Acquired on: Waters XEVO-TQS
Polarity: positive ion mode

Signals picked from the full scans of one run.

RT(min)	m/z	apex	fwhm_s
0.12	393.201	1.3e7	25
0.14	488.453	1.3e7	18
0.18	834.610	1.2e7	7
0.23	686.883	1.5e7	17
0.28	488.389	1.3e7	20
0.30	761.067	1.4e7	20
0.35	415.158	1.4e7	8
0.35	362.794	1.3e7	11
0.35	687.139	1.3e7	11
0.35	834.546	1.3e7	11
0.35	326.049	1.2e7	6
0.37	761.003	1.3e7	12
0.39	570.835	1.2e7	11
0.42	570.771	1.6e7	21
0.42	268.562	1.3e7	12
0.44	402.483	1.5e7	26
0.46	760.619	1.4e7	52
0.46	393.009	1.3e7	10
0.48	609.369	1.4e7	11
0.48	415.094	1.2e7	6
0.55	240.586	1.4e7	23
0.56	326.561	1.3e7	21
0.62	612.441	1.4e7	6
0.62	401.907	1.3e7	15
0.64	760.555	1.6e7	46
0.64	686.883	1.5e7	16
0.64	370.924	1.5e7	10
0.64	687.203	1.4e7	8
0.64	516.746	1.4e7	23
0.64	612.505	1.2e7	8
0.65	686.627	1.5e7	17
0.65	326.113	1.4e7	13
0.65	498.119	1.2e7	6
0.74	144.747	2.0e7	33
0.74	144.683	2.0e7	31
0.74	371.308	1.9e7	15
0.74	536.269	1.7e7	49
0.74	370.796	1.7e7	5
0.74	536.333	1.7e7	29
0.74	415.414	1.6e7	23
